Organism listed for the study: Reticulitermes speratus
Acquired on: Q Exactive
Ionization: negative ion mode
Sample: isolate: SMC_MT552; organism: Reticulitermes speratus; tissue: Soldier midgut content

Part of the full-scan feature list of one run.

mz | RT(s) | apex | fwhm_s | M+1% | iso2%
290.0098 | 405 | 1.4e4 | 80 | - | -
321.8889 | 405 | 1.3e4 | 25 | - | -
426.9081 | 407 | 1.5e4 | 17 | - | -
382.8849 | 408 | 2.6e4 | 92 | - | -
316.9473 | 408 | 2.3e4 | 61 | - | -
586.8182 | 408 | 1.6e4 | 17 | - | -
431.8786 | 408 | 1.5e4 | 22 | - | -
296.9474 | 408 | 1.4e4 | 12 | - | -
380.8996 | 411 | 1.8e4 | 114 | - | -
473.8396 | 411 | 1.7e4 | 23 | - | -
397.8533 | 411 | 1.5e4 | 20 | - | -
327.9556 | 411 | 1.4e4 | 14 | - | -
315.8925 | 411 | 1.3e4 | 13 | - | -
463.8152 | 411 | 1.3e4 | 19 | - | -
273.8815 | 412 | 2.0e4 | 93 | - | -
351.8674 | 412 | 1.8e4 | 74 | - | -
289.9366 | 414 | 2.5e4 | 155 | - | -
231.8709 | 414 | 1.9e4 | 26 | - | -
350.8671 | 414 | 1.3e4 | 35 | - | -
310.8574 | 415 | 2.9e4 | 39 | - | -
348.9279 | 415 | 2.3e4 | 157 | - | -
529.8017 | 415 | 1.7e4 | 43 | - | -
386.8814 | 415 | 1.4e4 | 21 | - | -
408.8428 | 415 | 1.3e4 | 17 | - | -
340.8594 | 416 | 1.8e4 | 26 | - | -
304.9581 | 416 | 1.7e4 | 26 | - | -
294.9543 | 416 | 1.6e4 | 57 | - | -
386.8417 | 416 | 1.6e4 | 15 | - | -
463.8517 | 416 | 1.4e4 | 9 | - | -
606.0736 | 418 | 2.2e4 | 13 | - | -
249.9836 | 418 | 1.8e4 | 46 | - | -
537.8185 | 418 | 1.3e4 | 23 | - | -
419.9846 | 418 | 1.3e4 | 21 | - | -
453.8203 | 420 | 3.2e4 | 64 | - | -
703.2610 | 420 | 2.4e4 | 22 | - | -
379.9355 | 420 | 2.1e4 | 77 | - | -
366.8863 | 420 | 1.4e4 | 24 | - | -
298.2467 | 420 | 1.4e4 | 63 | - | -
533.8051 | 422 | 2.1e4 | 21 | - | -
381.8588 | 422 | 1.8e4 | 20 | - | -
490.8068 | 422 | 1.8e4 | 10 | - | -
488.8777 | 422 | 1.6e4 | 12 | - | -
327.8869 | 422 | 1.6e4 | 32 | - | -
416.8778 | 424 | 1.8e4 | 48 | - | -
521.8108 | 424 | 1.7e4 | 13 | - | -
225.9597 | 424 | 1.7e4 | 100 | - | -
255.9562 | 424 | 1.4e4 | 32 | - | -
493.8193 | 425 | 1.4e4 | 20 | - | -
232.9143 | 425 | 1.4e4 | 7 | - | -
291.9110 | 425 | 1.4e4 | 8 | - | -
348.9142 | 425 | 1.3e4 | 18 | - | -
437.8466 | 427 | 2.0e4 | 53 | - | -
359.9733 | 428 | 2.2e4 | 85 | - | -
277.1444 | 428 | 1.8e4 | 89 | - | -
444.9099 | 428 | 1.7e4 | 57 | - | -
410.8119 | 428 | 1.5e4 | 21 | - | -
413.2120 | 428 | 1.5e4 | 21 | - | -
478.8492 | 428 | 1.5e4 | 23 | - | -
536.8025 | 428 | 1.4e4 | 17 | - | -
431.8786 | 430 | 2.7e4 | 14 | - | -
323.0284 | 430 | 2.7e4 | 59 | - | -
424.8318 | 430 | 1.9e4 | 43 | - | -
389.8918 | 432 | 1.5e4 | 19 | - | -
313.8714 | 432 | 1.4e4 | 32 | - | -
348.8904 | 433 | 1.7e4 | 80 | - | -
302.9426 | 433 | 1.6e4 | 38 | - | -
320.9526 | 435 | 3.0e4 | 110 | - | -
280.9259 | 435 | 2.5e4 | 42 | - | -
455.7862 | 435 | 1.7e4 | 40 | - | -
252.9163 | 435 | 1.6e4 | 28 | - | -
343.1241 | 435 | 1.4e4 | 28 | - | -
342.8245 | 435 | 1.4e4 | 53 | - | -
232.8972 | 435 | 1.4e4 | 7 | - | -
523.7735 | 437 | 2.3e4 | 86 | - | -
427.8574 | 437 | 2.3e4 | 58 | - | -
237.0000 | 437 | 2.2e4 | 10 | - | -
606.0737 | 438 | 1.9e4 | 45 | - | -
521.8104 | 438 | 1.6e4 | 38 | - | -
417.2855 | 438 | 1.5e4 | 20 | - | -
495.8436 | 440 | 2.1e4 | 20 | - | -
332.8698 | 440 | 1.7e4 | 29 | - | -
492.8038 | 440 | 1.5e4 | 41 | - | -
296.9130 | 440 | 1.4e4 | 35 | - | -
313.9682 | 440 | 1.4e4 | 27 | - | -
412.8653 | 440 | 1.4e4 | 14 | - | -
403.8489 | 442 | 2.3e4 | 62 | - | -
543.8351 | 442 | 2.0e4 | 13 | - | -
420.8911 | 442 | 1.7e4 | 17 | - | -
387.8331 | 442 | 1.5e4 | 22 | - | -
490.8073 | 442 | 1.5e4 | 20 | - | -
430.8849 | 442 | 1.5e4 | 20 | - | -
492.8210 | 444 | 1.6e4 | 27 | - | -
426.8333 | 444 | 1.5e4 | 43 | - | -
350.8676 | 444 | 1.4e4 | 15 | - | -
439.8138 | 445 | 2.0e4 | 33 | - | -
488.8780 | 445 | 1.8e4 | 17 | - | -
295.9156 | 445 | 1.8e4 | 70 | - | -
298.9140 | 445 | 1.7e4 | 39 | - | -
321.9207 | 445 | 1.5e4 | 20 | - | -
476.8295 | 445 | 1.5e4 | 16 | - | -
421.8415 | 447 | 2.2e4 | 22 | - | -
418.8449 | 447 | 1.5e4 | 41 | - | -
485.8382 | 449 | 2.2e4 | 12 | - | -
381.8585 | 449 | 1.4e4 | 32 | - | -
408.8438 | 449 | 1.3e4 | 22 | - | -
468.8169 | 450 | 2.7e4 | 41 | - | -
307.8902 | 450 | 1.8e4 | 55 | - | -
277.8766 | 450 | 1.5e4 | 37 | - | -
312.1720 | 451 | 1.9e4 | 22 | - | -
396.8376 | 451 | 1.6e4 | 37 | - | -
475.8485 | 453 | 2.9e4 | 63 | - | -
462.8791 | 453 | 2.5e4 | 87 | - | -
430.9210 | 453 | 1.9e4 | 62 | - | -
432.8198 | 453 | 1.8e4 | 24 | - | -
298.9640 | 453 | 1.4e4 | 36 | - | -
268.8741 | 455 | 1.4e4 | 14 | - | -
351.8671 | 455 | 1.4e4 | 10 | - | -
444.8878 | 457 | 2.3e4 | 56 | - | -
334.8637 | 457 | 2.1e4 | 29 | - | -
484.7896 | 457 | 2.0e4 | 37 | - | -
413.2122 | 457 | 2.0e4 | 39 | - | -
397.8533 | 457 | 1.8e4 | 16 | - | -
511.8172 | 457 | 1.6e4 | 37 | - | -
392.8692 | 459 | 2.2e4 | 162 | - | -
359.8980 | 459 | 1.6e4 | 121 | - | -
226.9660 | 459 | 1.6e4 | 27 | - | -
537.8196 | 459 | 1.4e4 | 14 | - | -
273.8814 | 460 | 2.2e4 | 26 | - | -
346.9242 | 460 | 1.9e4 | 92 | - | -
342.8544 | 462 | 2.3e4 | 22 | - | -
344.8771 | 462 | 1.7e4 | 42 | - | -
254.9264 | 462 | 1.6e4 | 57 | - | -
340.8601 | 464 | 1.7e4 | 12 | - | -
478.8501 | 464 | 1.7e4 | 22 | - | -
302.9425 | 464 | 1.5e4 | 16 | - | -
457.1192 | 466 | 2.5e4 | 94 | - | -
414.9117 | 466 | 2.0e4 | 94 | - | -
566.7715 | 466 | 1.9e4 | 19 | - | -
703.2620 | 466 | 1.8e4 | 14 | - | -
536.8043 | 467 | 2.0e4 | 62 | - | -
317.8477 | 467 | 1.6e4 | 27 | - | -
343.8932 | 467 | 1.6e4 | 13 | - | -
262.0149 | 467 | 1.5e4 | 117 | - | -
334.9502 | 469 | 2.1e4 | 104 | - | -
296.9974 | 469 | 2.0e4 | 44 | - | -
476.8477 | 469 | 1.8e4 | 40 | - | -
259.0224 | 469 | 1.3e4 | 44 | - | -
244.9852 | 469 | 1.3e4 | 17 | - | -
237.9299 | 469 | 1.3e4 | 34 | - | -
376.9227 | 470 | 3.1e4 | 91 | - | -
350.9233 | 470 | 2.1e4 | 100 | - | -
292.9581 | 470 | 1.6e4 | 92 | - | -
283.9292 | 470 | 1.4e4 | 94 | - | -
437.8473 | 472 | 2.0e4 | 40 | - | -
332.9217 | 472 | 1.9e4 | 64 | - | -
221.8420 | 472 | 1.4e4 | 35 | - | -
348.9138 | 473 | 1.8e4 | 47 | - | -
290.0098 | 473 | 1.6e4 | 13 | - | -
379.8390 | 473 | 1.4e4 | 15 | - | -
402.9383 | 475 | 2.0e4 | 52 | - | -
393.8929 | 475 | 1.9e4 | 63 | - | -
424.8321 | 475 | 1.8e4 | 34 | - | -
472.9044 | 475 | 1.6e4 | 27 | - | -
305.9176 | 475 | 1.5e4 | 10 | - | -
459.3322 | 475 | 1.5e4 | 9 | - | -
256.9368 | 475 | 1.3e4 | 49 | - | -
501.8579 | 477 | 2.6e4 | 82 | - | -
411.8819 | 477 | 1.4e4 | 19 | - | -
521.8444 | 479 | 2.7e4 | 25 | - | -
382.8852 | 479 | 2.2e4 | 20 | - | -
296.9475 | 479 | 1.9e4 | 77 | - | -
439.8137 | 479 | 1.7e4 | 35 | - | -
275.1685 | 480 | 3.5e4 | 8 | - | -
382.9399 | 480 | 1.4e4 | 15 | - | -
426.9075 | 480 | 1.4e4 | 24 | - | -
401.8826 | 480 | 1.4e4 | 26 | - | -
332.8697 | 482 | 1.9e4 | 17 | - | -
249.9835 | 482 | 1.7e4 | 34 | - | -
586.8188 | 482 | 1.6e4 | 23 | - | -
306.9092 | 482 | 1.4e4 | 34 | - | -
306.9187 | 482 | 1.4e4 | 17 | - | -
420.8915 | 482 | 1.3e4 | 10 | - | -
606.0735 | 484 | 1.6e4 | 97 | - | -
485.8393 | 484 | 1.6e4 | 45 | - | -
321.9207 | 484 | 1.4e4 | 66 | - | -
315.8928 | 484 | 1.3e4 | 43 | - | -
309.8793 | 485 | 2.7e4 | 36 | - | -
469.1374 | 485 | 2.3e4 | 86 | - | -
391.8710 | 485 | 1.7e4 | 12 | - | -
492.8209 | 485 | 1.6e4 | 19 | - | -
313.2385 | 485 | 1.5e4 | 57 | - | -
357.0610 | 485 | 1.4e4 | 28 | - | -
573.7880 | 487 | 2.4e4 | 50 | - | -
383.8798 | 487 | 2.1e4 | 36 | - | -
492.8051 | 487 | 2.0e4 | 40 | - | -
489.8274 | 487 | 1.9e4 | 43 | - | -
486.7870 | 487 | 1.8e4 | 40 | - | -
336.8797 | 487 | 1.7e4 | 22 | - | -
276.9951 | 487 | 1.6e4 | 76 | - | -
360.8809 | 487 | 1.5e4 | 26 | - | -
521.2132 | 488 | 2.2e4 | 78 | - | -
298.9641 | 488 | 2.0e4 | 32 | - | -
379.8661 | 488 | 1.7e4 | 76 | - | -
313.9681 | 488 | 1.5e4 | 22 | - | -
304.9388 | 490 | 2.3e4 | 34 | - | -
402.9263 | 490 | 2.0e4 | 12 | - | -
475.8087 | 490 | 1.7e4 | 50 | - | -
296.9132 | 490 | 1.5e4 | 43 | - | -
434.1647 | 492 | 1.9e4 | 16 | - | -
338.8745 | 492 | 1.6e4 | 22 | - | -
268.8741 | 492 | 1.6e4 | 40 | - | -
379.8389 | 492 | 1.3e4 | 32 | - | -
330.8855 | 494 | 1.9e4 | 24 | - | -
346.9242 | 494 | 1.9e4 | 57 | - | -
350.9235 | 494 | 1.8e4 | 29 | - | -
276.9067 | 494 | 1.8e4 | 23 | - | -
417.8538 | 494 | 1.7e4 | 27 | - | -
279.8566 | 494 | 1.7e4 | 12 | - | -
440.7913 | 494 | 1.6e4 | 22 | - | -
703.2619 | 496 | 1.6e4 | 32 | - | -
348.8904 | 496 | 1.5e4 | 53 | - | -
318.9069 | 497 | 2.4e4 | 77 | - | -
334.8795 | 497 | 1.6e4 | 54 | - | -
511.7909 | 497 | 1.6e4 | 12 | - | -
465.8194 | 497 | 1.4e4 | 41 | - | -
252.9965 | 499 | 2.0e4 | 62 | - | -
384.8853 | 499 | 1.7e4 | 39 | - | -
327.8868 | 499 | 1.5e4 | 88 | - | -
366.8864 | 501 | 1.8e4 | 18 | - | -
427.8574 | 501 | 1.7e4 | 61 | - | -
431.8789 | 501 | 1.5e4 | 32 | - | -
511.8185 | 501 | 1.5e4 | 17 | - | -
306.9094 | 501 | 1.3e4 | 10 | - | -
386.8814 | 503 | 1.5e4 | 19 | - | -
492.8206 | 503 | 1.4e4 | 8 | - | -
483.2356 | 504 | 3.9e4 | 8 | - | -
459.8372 | 504 | 2.4e4 | 76 | - | -
257.9594 | 505 | 3.8e4 | 40 | - | -
478.8502 | 505 | 2.3e4 | 55 | - | -
295.2274 | 505 | 2.2e4 | 8 | - | -
402.9385 | 505 | 1.7e4 | 8 | - | -
337.9522 | 505 | 1.6e4 | 33 | - | -
356.9228 | 505 | 1.4e4 | 12 | - | -
444.8877 | 507 | 2.2e4 | 47 | - | -
396.9092 | 507 | 1.9e4 | 21 | - | -
351.8673 | 507 | 1.7e4 | 69 | - | -
489.8272 | 507 | 1.7e4 | 33 | - | -
344.8771 | 507 | 1.4e4 | 10 | - | -
381.8589 | 509 | 1.8e4 | 24 | - | -
438.8935 | 509 | 1.6e4 | 23 | - | -
326.1876 | 510 | 1.7e4 | 25 | - | -
494.8204 | 510 | 1.7e4 | 52 | - | -
391.8730 | 510 | 1.5e4 | 34 | - | -
348.8696 | 510 | 1.3e4 | 19 | - | -
353.2002 | 513 | 3.9e4 | 11 | - | -
416.8785 | 513 | 1.7e4 | 20 | - | -
306.9452 | 513 | 1.5e4 | 31 | - | -
298.9141 | 513 | 1.5e4 | 40 | - | -
336.8796 | 513 | 1.5e4 | 11 | - | -
379.1559 | 514 | 2.5e4 | 7 | - | -
298.2467 | 514 | 1.6e4 | 40 | - | -
256.9367 | 514 | 1.4e4 | 23 | - | -
351.9047 | 514 | 1.3e4 | 27 | - | -
379.8662 | 516 | 1.8e4 | 33 | - | -
325.8620 | 516 | 1.7e4 | 63 | - | -
330.8858 | 518 | 1.3e4 | 20 | - | -
321.2103 | 519 | 2.3e4 | 11 | - | -
302.9426 | 519 | 1.7e4 | 26 | - | -
476.8302 | 519 | 1.7e4 | 22 | - | -
359.8981 | 519 | 1.7e4 | 39 | - | -
353.8554 | 519 | 1.6e4 | 20 | - | -
430.9211 | 519 | 1.6e4 | 55 | - | -
657.2572 | 519 | 1.6e4 | 23 | - | -
465.8189 | 519 | 1.5e4 | 15 | - | -
400.8572 | 519 | 1.5e4 | 18 | - | -
410.9344 | 521 | 1.5e4 | 32 | - | -
348.9838 | 521 | 1.4e4 | 9 | - | -
382.8848 | 522 | 2.0e4 | 39 | - | -
371.8493 | 522 | 1.8e4 | 55 | - | -
279.8567 | 522 | 1.7e4 | 22 | - | -
402.9261 | 524 | 1.5e4 | 47 | - | -
344.8767 | 524 | 1.3e4 | 26 | - | -
250.9076 | 526 | 2.2e4 | 23 | - | -
585.8194 | 526 | 1.9e4 | 11 | - | -
469.1378 | 526 | 1.7e4 | 24 | - | -
254.9262 | 526 | 1.6e4 | 6 | - | -
573.7891 | 526 | 1.4e4 | 30 | - | -
276.9950 | 526 | 1.4e4 | 16 | - | -
236.9292 | 529 | 2.9e4 | 24 | - | -
350.9233 | 529 | 1.8e4 | 120 | - | -
386.8812 | 529 | 1.6e4 | 20 | - | -
484.7894 | 530 | 2.7e4 | 33 | - | -
340.8354 | 530 | 2.7e4 | 10 | - | -
386.8411 | 530 | 2.5e4 | 10 | - | -
492.8211 | 530 | 2.3e4 | 22 | - | -
488.8083 | 530 | 2.2e4 | 70 | - | -
326.8521 | 530 | 2.1e4 | 137 | - | -
296.9129 | 530 | 2.0e4 | 11 | - | -
459.8046 | 530 | 1.8e4 | 39 | - | -
297.8270 | 530 | 1.7e4 | 113 | - | -
396.8377 | 530 | 1.6e4 | 30 | - | -
334.8795 | 530 | 1.4e4 | 27 | - | -
368.9145 | 530 | 1.4e4 | 18 | - | -
619.2880 | 532 | 3.8e4 | 10 | - | -
226.9611 | 532 | 2.3e4 | 25 | - | -
529.7999 | 532 | 2.2e4 | 14 | - | -
401.8822 | 532 | 1.8e4 | 21 | - | -
277.1444 | 532 | 1.6e4 | 72 | - | -
277.8767 | 532 | 1.4e4 | 16 | - | -
299.8821 | 534 | 1.5e4 | 26 | - | -
421.8414 | 536 | 2.1e4 | 46 | - | -
340.9067 | 536 | 2.1e4 | 58 | - | -
397.8535 | 536 | 1.9e4 | 46 | - | -
236.9999 | 536 | 1.7e4 | 92 | - | -
379.8388 | 536 | 1.5e4 | 11 | - | -
389.9080 | 536 | 1.5e4 | 13 | - | -
397.2260 | 538 | 2.4e4 | 7 | - | -
473.8388 | 538 | 1.6e4 | 64 | - | -
419.9844 | 540 | 1.5e4 | 22 | - | -
281.8540 | 540 | 1.4e4 | 18 | - | -
492.8045 | 542 | 2.4e4 | 66 | - | -
412.8515 | 542 | 1.7e4 | 9 | - | -
374.8461 | 542 | 1.5e4 | 77 | - | -
363.9035 | 542 | 1.5e4 | 55 | - | -
262.0148 | 542 | 1.5e4 | 23 | - | -
290.0098 | 543 | 2.2e4 | 50 | - | -
457.8347 | 543 | 1.6e4 | 29 | - | -
533.8059 | 543 | 1.6e4 | 66 | - | -
298.9638 | 543 | 1.5e4 | 32 | - | -
402.9383 | 543 | 1.3e4 | 23 | - | -
500.7828 | 545 | 1.6e4 | 13 | - | -
337.9521 | 545 | 1.4e4 | 20 | - | -
456.8848 | 547 | 3.2e4 | 79 | - | -
332.8695 | 547 | 2.2e4 | 44 | - | -
495.8434 | 547 | 1.9e4 | 31 | - | -
556.7948 | 547 | 1.6e4 | 11 | - | -
348.8920 | 547 | 1.3e4 | 31 | - | -
305.8607 | 548 | 3.8e4 | 13 | - | -
334.8634 | 548 | 3.8e4 | 10 | - | -
424.8323 | 548 | 3.6e4 | 13 | - | -
453.7863 | 548 | 3.5e4 | 7 | - | -
488.8077 | 548 | 3.3e4 | 13 | - | -
310.8573 | 548 | 3.2e4 | 16 | - | -
340.8544 | 548 | 3.2e4 | 42 | - | -
492.8207 | 548 | 3.0e4 | 15 | 51 | -
566.7715 | 548 | 2.5e4 | 59 | - | -
468.8165 | 548 | 2.4e4 | 65 | - | -
234.9124 | 548 | 2.4e4 | 46 | - | -
379.8771 | 548 | 2.3e4 | 15 | - | -
455.7864 | 548 | 2.3e4 | 37 | - | -
321.8716 | 548 | 2.1e4 | 23 | - | -
573.7885 | 548 | 2.1e4 | 24 | - | -
380.8651 | 548 | 1.7e4 | 50 | - | -
256.9369 | 548 | 1.4e4 | 52 | - | -
410.8123 | 548 | 1.4e4 | 18 | - | -
634.7588 | 548 | 1.4e4 | 17 | - | -
387.8934 | 551 | 2.3e4 | 17 | - | -
330.8857 | 553 | 1.4e4 | 31 | - | -
421.2261 | 555 | 3.9e4 | 9 | - | -
452.2413 | 555 | 3.1e4 | 8 | - | -
382.8849 | 555 | 2.1e4 | 23 | - | -
284.9501 | 555 | 1.9e4 | 75 | - | -
536.8037 | 556 | 1.5e4 | 47 | - | -
384.8600 | 556 | 1.3e4 | 37 | - | -
332.8606 | 558 | 1.6e4 | 18 | - | -
344.8768 | 558 | 1.6e4 | 47 | - | -
305.9175 | 560 | 1.7e4 | 24 | - | -
257.9130 | 560 | 1.6e4 | 32 | - | -
306.9453 | 560 | 1.4e4 | 46 | - | -
405.8493 | 560 | 1.3e4 | 35 | - | -
346.9245 | 561 | 2.1e4 | 16 | - | -
417.8545 | 561 | 1.5e4 | 66 | - | -
445.8315 | 563 | 2.1e4 | 142 | - | -
542.8223 | 563 | 1.7e4 | 22 | - | -
480.9895 | 563 | 1.6e4 | 15 | - | -
325.8619 | 563 | 1.4e4 | 19 | - | -
321.8886 | 563 | 1.4e4 | 9 | - | -
396.9089 | 564 | 2.0e4 | 95 | - | -
520.7762 | 564 | 1.9e4 | 9 | - | -
387.8330 | 564 | 1.6e4 | 20 | - | -
332.9216 | 564 | 1.5e4 | 42 | - | -
476.8301 | 564 | 1.5e4 | 19 | - | -
362.8642 | 566 | 1.8e4 | 28 | - | -
321.9207 | 566 | 1.3e4 | 37 | - | -
264.8824 | 567 | 2.6e4 | 95 | - | -
316.9475 | 567 | 1.6e4 | 57 | - | -
539.8218 | 567 | 1.5e4 | 12 | - | -
348.8695 | 567 | 1.4e4 | 22 | - | -
455.7865 | 567 | 1.4e4 | 20 | - | -
521.2131 | 569 | 2.1e4 | 75 | - | -
326.8295 | 569 | 1.9e4 | 10 | - | -
396.8378 | 569 | 1.5e4 | 10 | - | -
294.9540 | 569 | 1.4e4 | 29 | - | -
394.8396 | 569 | 1.3e4 | 11 | - | -
648.9132 | 571 | 3.1e4 | 33 | - | -
380.8657 | 571 | 1.9e4 | 23 | - | -
414.9115 | 571 | 1.7e4 | 20 | - | -
475.8089 | 571 | 1.6e4 | 17 | - | -
313.2386 | 571 | 1.5e4 | 26 | - | -
327.8870 | 571 | 1.5e4 | 24 | - | -
